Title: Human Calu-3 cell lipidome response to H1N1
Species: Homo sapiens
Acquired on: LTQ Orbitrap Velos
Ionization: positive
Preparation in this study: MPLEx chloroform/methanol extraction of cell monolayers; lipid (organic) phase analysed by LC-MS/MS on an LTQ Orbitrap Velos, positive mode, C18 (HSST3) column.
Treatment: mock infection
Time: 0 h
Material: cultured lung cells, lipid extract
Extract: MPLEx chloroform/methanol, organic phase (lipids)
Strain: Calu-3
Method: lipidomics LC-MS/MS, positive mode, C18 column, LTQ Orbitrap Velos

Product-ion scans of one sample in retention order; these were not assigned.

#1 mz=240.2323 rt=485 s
MZ | 121.0064 | 135.0699 | 178.0590 | 181.0873 | 196.1019 | 198.9030 | 204.1854 | 205.2265 | 222.1887 | 223.0966
INTENSITY | 79 | 71 | 78 | 144 | 89 | 152 | 153 | 76 | 999 | 149

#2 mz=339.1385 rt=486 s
MZ | 104.9460 | 217.0264 | 219.0984 | 233.0908 | 261.0534 | 303.2898 | 311.1372 | 321.0926 | 322.1071 | 339.1340
INTENSITY | 669 | 999 | 386 | 69 | 175 | 42 | 268 | 939 | 97 | 945

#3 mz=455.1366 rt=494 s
MZ | 315.1356 | 369.9823 | 375.1818 | 394.8331 | 397.1813 | 410.8250 | 419.3960 | 423.3045 | 436.4160 | 437.2066
INTENSITY | 138 | 97 | 307 | 331 | 97 | 203 | 109 | 97 | 136 | 999

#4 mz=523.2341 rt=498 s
MZ | 383.1899 | 385.3269 | 433.2656 | 438.2703 | 463.1079 | 464.2470 | 465.2631 | 477.1826 | 505.1276 | 506.2769
INTENSITY | 53 | 103 | 63 | 58 | 228 | 71 | 224 | 47 | 999 | 210

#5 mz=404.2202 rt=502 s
MZ | 209.2582 | 243.2005 | 271.1405 | 340.9951 | 343.1396 | 359.2887 | 368.3862 | 385.4653 | 386.2706 | 387.2305
INTENSITY | 151 | 147 | 175 | 217 | 289 | 164 | 264 | 378 | 999 | 824

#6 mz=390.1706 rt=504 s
MZ | 325.2390 | 327.2675 | 332.1419 | 333.1311 | 334.1992 | 335.0146 | 345.9703 | 358.1116 | 372.1899 | 373.0633
INTENSITY | 93 | 92 | 108 | 155 | 445 | 791 | 116 | 50 | 999 | 759

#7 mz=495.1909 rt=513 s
MZ | 313.1234 | 369.1586 | 410.2143 | 435.1479 | 439.1238 | 477.1728 | 478.1931 | 486.8296 | 495.1960
INTENSITY | 27 | 147 | 34 | 42 | 999 | 85 | 29 | 34 | 162

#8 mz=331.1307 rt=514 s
MZ | 174.9217 | 211.1616 | 231.0357 | 253.0671 | 254.9833 | 271.2911 | 275.0948 | 285.1213 | 313.1724 | 331.1263
INTENSITY | 391 | 514 | 507 | 369 | 213 | 192 | 830 | 217 | 540 | 999

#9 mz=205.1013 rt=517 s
MZ | 135.1188 | 149.1794 | 159.1705 | 164.0712 | 187.1121 | 198.1113 | 199.1951 | 201.0566 | 202.1260 | 203.0446
INTENSITY | 109 | 156 | 89 | 394 | 792 | 159 | 224 | 483 | 999 | 564

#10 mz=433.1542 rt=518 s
MZ | 98.9843 | 147.1169 | 208.9531 | 210.9500 | 244.9972 | 320.9195 | 321.0289 | 322.9163 | 377.0912 | 433.1539
INTENSITY | 724 | 36 | 172 | 250 | 84 | 38 | 55 | 32 | 113 | 999

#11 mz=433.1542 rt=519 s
MZ | 208.9536 | 210.8965 | 223.0469 | 279.0173 | 318.8830 | 320.8937 | 322.8552 | 377.0649 | 388.1691 | 415.2872
INTENSITY | 62 | 79 | 25 | 55 | 130 | 999 | 651 | 276 | 105 | 61

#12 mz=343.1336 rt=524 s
MZ | 104.9900 | 221.0515 | 223.0647 | 325.0556
INTENSITY | 379 | 241 | 999 | 29

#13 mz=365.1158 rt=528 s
MZ | 91.0544 | 105.0334 | 155.0467 | 203.0521 | 217.1018 | 223.0748 | 246.0648 | 247.0729 | 260.0796 | 365.1123
INTENSITY | 82 | 266 | 543 | 115 | 61 | 419 | 609 | 243 | 117 | 999

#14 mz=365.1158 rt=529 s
MZ | 249.1227 | 291.1556 | 305.1163 | 309.1787 | 319.1642 | 321.0759 | 333.2346 | 337.1953 | 347.2010 | 348.2562
INTENSITY | 65 | 66 | 100 | 96 | 127 | 124 | 70 | 280 | 999 | 127

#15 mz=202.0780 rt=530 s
MZ | 126.0801 | 142.0586 | 158.1350 | 160.1408 | 161.0197 | 184.1081 | 185.1000 | 198.0085 | 199.1229 | 200.1042
INTENSITY | 152 | 376 | 182 | 521 | 356 | 999 | 216 | 133 | 292 | 736

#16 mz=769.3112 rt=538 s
MZ | 383.1599 | 409.1029 | 629.1132 | 655.8844 | 682.4525 | 684.0522 | 709.2885 | 725.0680 | 738.0922 | 751.3031
INTENSITY | 521 | 285 | 241 | 367 | 419 | 310 | 999 | 423 | 251 | 767

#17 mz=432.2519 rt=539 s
MZ | 318.8654 | 319.9014 | 320.8393 | 321.8692 | 322.8898 | 376.9336 | 386.4765 | 387.1571 | 414.2918 | 415.2235
INTENSITY | 132 | 98 | 546 | 273 | 353 | 70 | 44 | 999 | 193 | 192

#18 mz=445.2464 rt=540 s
MZ | 247.1383 | 261.0821 | 309.1373 | 325.1478 | 351.4252 | 385.2209 | 427.2347 | 428.2327 | 429.0967 | 436.7872
INTENSITY | 113 | 135 | 119 | 175 | 125 | 251 | 790 | 216 | 999 | 134

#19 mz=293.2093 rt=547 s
MZ | 101.1341 | 157.1699 | 167.0469 | 231.1537 | 233.0668 | 237.1398 | 247.2224 | 257.0878 | 265.1445 | 275.2362
INTENSITY | 116 | 140 | 58 | 107 | 93 | 166 | 116 | 108 | 68 | 999

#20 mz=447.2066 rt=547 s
MZ | 163.0517 | 165.0311 | 241.0623 | 297.1246 | 335.0789 | 353.1876 | 391.1415 | 447.2062
INTENSITY | 7 | 26 | 12 | 30 | 6 | 264 | 161 | 999

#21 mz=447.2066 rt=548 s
MZ | 141.1378 | 289.1368 | 297.1837 | 307.2764 | 335.1803 | 353.1437 | 391.1490 | 392.1135 | 429.3497
INTENSITY | 29 | 53 | 26 | 27 | 29 | 628 | 999 | 24 | 30

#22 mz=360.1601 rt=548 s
MZ | 91.0542 | 105.0336 | 117.0699 | 118.0735 | 153.9960 | 200.1430 | 308.0007 | 320.8555 | 332.3499 | 345.0693
INTENSITY | 499 | 908 | 940 | 681 | 343 | 999 | 365 | 455 | 353 | 344

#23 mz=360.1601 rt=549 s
MZ | 221.1901 | 222.1679 | 224.1270 | 240.1370 | 274.8377 | 299.9673 | 324.2094 | 325.1558 | 342.0638 | 343.1996
INTENSITY | 145 | 168 | 114 | 171 | 154 | 120 | 128 | 157 | 999 | 314

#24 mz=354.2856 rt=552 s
MZ | 103.0103 | 175.0368 | 267.1079 | 294.1641 | 310.0549 | 319.1962 | 336.2795 | 337.1944
INTENSITY | 999 | 714 | 20 | 24 | 33 | 22 | 174 | 564

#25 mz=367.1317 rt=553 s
MZ | 247.0195 | 308.9850 | 340.0571 | 349.2866
INTENSITY | 999 | 111 | 35 | 106

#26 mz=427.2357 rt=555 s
MZ | 111.0500 | 128.9635 | 269.1229 | 287.1550 | 305.1057 | 307.1041 | 338.3975 | 367.1423 | 409.2098 | 410.2439
INTENSITY | 23 | 99 | 999 | 244 | 88 | 32 | 40 | 38 | 132 | 28

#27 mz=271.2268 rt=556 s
MZ | 95.0857 | 128.9534 | 176.0560 | 212.7615 | 231.9223 | 235.1475 | 240.2313 | 241.9175 | 253.1595 | 267.8812
INTENSITY | 336 | 475 | 284 | 275 | 999 | 239 | 452 | 336 | 317 | 275

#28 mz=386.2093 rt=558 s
MZ | 104.9753 | 247.0739 | 248.0677 | 325.2102 | 326.1220 | 327.1527 | 341.2047 | 350.0084 | 368.2568 | 369.1165
INTENSITY | 57 | 195 | 42 | 65 | 58 | 60 | 44 | 63 | 263 | 999

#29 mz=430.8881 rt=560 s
MZ | 114.0395 | 208.8957 | 210.9060 | 311.3059 | 318.8755 | 320.8710 | 412.3508 | 413.1916
INTENSITY | 38 | 72 | 44 | 22 | 500 | 999 | 162 | 77

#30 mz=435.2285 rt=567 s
MZ | 208.9598 | 210.9618 | 320.8990 | 321.9602 | 322.8695 | 323.9388 | 324.8621 | 379.2163 | 391.0021 | 417.1364
INTENSITY | 28 | 82 | 298 | 23 | 999 | 22 | 402 | 29 | 21 | 75
